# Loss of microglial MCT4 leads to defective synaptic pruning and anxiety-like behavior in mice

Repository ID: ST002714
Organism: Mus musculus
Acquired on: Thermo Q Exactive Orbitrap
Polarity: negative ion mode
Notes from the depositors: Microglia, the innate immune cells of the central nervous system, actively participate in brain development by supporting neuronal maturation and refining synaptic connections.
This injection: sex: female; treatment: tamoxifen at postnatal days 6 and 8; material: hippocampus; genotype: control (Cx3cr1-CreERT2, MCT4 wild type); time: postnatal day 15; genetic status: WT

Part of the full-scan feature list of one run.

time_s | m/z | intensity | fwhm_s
124 | 191.107 | 5.9e3 | 4
124 | 473.218 | 7.5e4 | 3
124 | 459.202 | 1.9e4 | 3
124 | 765.523 | 1.3e4 | 17
124 | 843.514 | 1.0e4 | 3
124 | 855.502 | 1.0e4 | 4
124 | 255.196 | 7.1e3 | 7
124 | 128.010 | 4.3e3 | 6
125 | 211.133 | 2.2e4 | 3
125 | 738.508 | 1.5e4 | 20
125 | 751.546 | 3.5e3 | 9
125 | 881.518 | 1.3e4 | 2
126 | 92.024 | 5.2e4 | 3
126 | 764.520 | 2.7e4 | 21
126 | 819.518 | 1.2e4 | 2
126 | 427.181 | 5.8e3 | 13
126 | 790.530 | 5.0e3 | 4
126 | 770.512 | 3.5e3 | 8
126 | 536.407 | 3.0e3 | 6
126 | 419.151 | 2.9e4 | 13
126 | 539.325 | 3.3e3 | 6
127 | 375.260 | 3.3e3 | 6
127 | 128.011 | 1.4e4 | 6
127 | 179.056 | 3.5e3 | 4
127 | 199.062 | 3.2e3 | 6
127 | 197.082 | 2.9e3 | 4
128 | 501.434 | 1.3e4 | 2
129 | 509.260 | 3.5e3 | 3
129 | 379.244 | 3.8e3 | 3
129 | 191.093 | 3.4e3 | 2
130 | 271.228 | 1.1e4 | 2
130 | 295.228 | 9.4e3 | 2
130 | 547.421 | 3.9e3 | 8
130 | 677.449 | 3.7e3 | 6
130 | 269.212 | 8.3e3 | 5
132 | 100.998 | 9.0e4 | 3
132 | 118.003 | 8.3e4 | 3
132 | 117.019 | 8.1e4 | 3
132 | 134.035 | 7.9e4 | 11
132 | 69.008 | 6.7e4 | 3
132 | 159.030 | 5.8e4 | 3
132 | 132.019 | 5.4e4 | 3
132 | 94.003 | 5.2e4 | 3
132 | 65.013 | 5.1e4 | 9
132 | 107.024 | 5.0e4 | 9
132 | 97.003 | 4.7e4 | 9
132 | 80.000 | 4.6e4 | 3
132 | 66.008 | 4.6e4 | 3
132 | 161.046 | 4.5e4 | 3
132 | 133.014 | 4.5e4 | 3
132 | 143.035 | 4.4e4 | 3
132 | 107.011 | 3.9e4 | 3
132 | 170.046 | 3.9e4 | 3
132 | 102.008 | 3.8e4 | 3
132 | 123.030 | 3.7e4 | 8
132 | 135.030 | 3.7e4 | 8
132 | 174.041 | 3.6e4 | 8
132 | 144.019 | 3.5e4 | 3
132 | 142.015 | 3.4e4 | 3
132 | 156.030 | 3.3e4 | 3
132 | 82.039 | 3.2e4 | 15
132 | 103.016 | 3.1e4 | 3
132 | 82.028 | 3.0e4 | 3
132 | 149.046 | 3.0e4 | 11
132 | 65.997 | 3.0e4 | 3
132 | 163.061 | 2.9e4 | 18
132 | 109.003 | 2.7e4 | 3
132 | 186.041 | 2.7e4 | 3
132 | 138.030 | 2.7e4 | 9
132 | 119.035 | 2.6e4 | 3
132 | 172.025 | 2.5e4 | 3
132 | 163.025 | 2.4e4 | 9
132 | 136.014 | 2.4e4 | 3
132 | 188.057 | 2.4e4 | 3
132 | 130.027 | 2.3e4 | 3
132 | 146.046 | 2.3e4 | 9
132 | 150.030 | 2.1e4 | 3
132 | 96.008 | 2.0e4 | 3
132 | 158.035 | 2.0e4 | 3
132 | 123.019 | 2.0e4 | 9
132 | 121.998 | 2.0e4 | 9
132 | 133.998 | 2.0e4 | 3
132 | 121.014 | 2.0e4 | 8
132 | 98.034 | 2.0e4 | 3
132 | 93.019 | 1.9e4 | 3
132 | 111.019 | 1.8e4 | 11
132 | 144.030 | 1.7e4 | 3
132 | 135.019 | 1.6e4 | 3
132 | 151.025 | 1.6e4 | 9
132 | 121.003 | 1.6e4 | 2
132 | 98.011 | 1.6e4 | 3
132 | 160.025 | 1.5e4 | 8
132 | 200.057 | 1.5e4 | 3
132 | 148.014 | 1.5e4 | 11
132 | 82.016 | 1.4e4 | 8
132 | 183.030 | 1.4e4 | 3
132 | 79.016 | 1.4e4 | 3
132 | 175.025 | 1.4e4 | 8
132 | 132.030 | 1.3e4 | 4
132 | 177.041 | 1.3e4 | 3
132 | 75.007 | 1.3e4 | 3
132 | 209.057 | 1.2e4 | 3
132 | 190.036 | 1.2e4 | 4
132 | 195.042 | 1.2e4 | 3
132 | 185.046 | 1.2e4 | 3
132 | 104.011 | 1.2e4 | 3
132 | 125.034 | 1.1e4 | 3
132 | 115.013 | 1.1e4 | 9
132 | 213.052 | 1.1e4 | 7
132 | 96.019 | 1.1e4 | 3
132 | 169.038 | 1.0e4 | 3
132 | 169.014 | 1.0e4 | 3
132 | 164.045 | 9.8e3 | 3
132 | 189.041 | 9.1e3 | 3
132 | 72.992 | 8.9e3 | 12
132 | 81.044 | 8.6e3 | 15
132 | 100.014 | 8.5e3 | 9
132 | 154.027 | 8.2e3 | 2
132 | 160.038 | 8.0e3 | 11
132 | 176.045 | 8.0e3 | 7
132 | 94.028 | 7.7e3 | 8
132 | 126.029 | 7.7e3 | 15
132 | 155.023 | 7.5e3 | 2
132 | 227.068 | 7.3e3 | 2
132 | 152.045 | 6.6e3 | 10
132 | 176.057 | 6.5e3 | 12
132 | 786.507 | 6.4e3 | 4
132 | 216.052 | 6.3e3 | 4
132 | 77.013 | 6.3e3 | 5
132 | 188.020 | 5.9e3 | 7
132 | 197.154 | 5.1e3 | 4
132 | 173.009 | 5.1e3 | 10
132 | 167.020 | 5.0e3 | 4
132 | 215.068 | 4.4e3 | 8
132 | 176.020 | 4.1e3 | 2
132 | 119.043 | 4.0e3 | 3
132 | 136.050 | 3.6e4 | 15
132 | 184.062 | 2.5e4 | 15
132 | 98.023 | 2.2e4 | 3
132 | 160.050 | 1.2e4 | 12
132 | 94.040 | 1.2e4 | 4
132 | 162.030 | 9.6e3 | 3
132 | 148.062 | 8.2e3 | 8
132 | 99.990 | 8.1e3 | 9
132 | 202.036 | 7.8e3 | 3
132 | 204.052 | 6.6e3 | 10
132 | 140.009 | 6.3e3 | 10
132 | 214.036 | 3.4e3 | 4
133 | 164.082 | 3.8e3 | 5
133 | 407.265 | 7.7e4 | 35
133 | 425.185 | 5.8e4 | 27
133 | 185.154 | 3.0e4 | 2
133 | 121.027 | 2.1e4 | 6
133 | 363.184 | 1.1e4 | 35
133 | 180.032 | 8.6e3 | 5
133 | 367.224 | 8.0e3 | 28
133 | 375.318 | 7.5e3 | 63
133 | 545.263 | 5.9e3 | 25
133 | 611.329 | 5.6e3 | 34
134 | 297.243 | 1.9e4 | 3
134 | 421.298 | 6.5e3 | 15
134 | 165.040 | 9.6e4 | 2
134 | 149.009 | 1.6e4 | 7
134 | 158.071 | 8.6e3 | 17
135 | 120.055 | 9.8e4 | 15
135 | 132.055 | 9.7e4 | 15
135 | 157.051 | 7.8e4 | 11
135 | 121.051 | 6.4e4 | 17
135 | 145.014 | 5.6e4 | 5
135 | 159.066 | 4.6e4 | 17
135 | 341.174 | 4.3e4 | 16
135 | 155.035 | 4.3e4 | 5
135 | 171.067 | 4.3e4 | 15
135 | 119.024 | 3.9e4 | 5
135 | 146.035 | 3.4e4 | 5
135 | 158.046 | 3.0e4 | 9
135 | 142.040 | 3.0e4 | 5
135 | 128.011 | 2.9e4 | 2
135 | 144.055 | 2.7e4 | 15
135 | 182.046 | 2.6e4 | 5
135 | 168.030 | 2.4e4 | 5
135 | 198.078 | 2.2e4 | 16
135 | 171.030 | 2.1e4 | 5
135 | 213.089 | 2.0e4 | 12
135 | 198.041 | 2.0e4 | 5
135 | 150.066 | 2.0e4 | 15
135 | 175.061 | 1.9e4 | 17
135 | 146.071 | 1.9e4 | 15
135 | 157.014 | 1.9e4 | 5
135 | 169.051 | 1.9e4 | 7
135 | 196.062 | 1.8e4 | 7
135 | 173.082 | 1.8e4 | 15
135 | 161.082 | 1.8e4 | 17
135 | 133.039 | 1.7e4 | 8
135 | 184.026 | 1.7e4 | 5
135 | 121.039 | 1.6e4 | 9
135 | 197.057 | 1.4e4 | 11
135 | 166.015 | 1.4e4 | 4
135 | 156.055 | 1.4e4 | 9
135 | 167.035 | 1.4e4 | 5
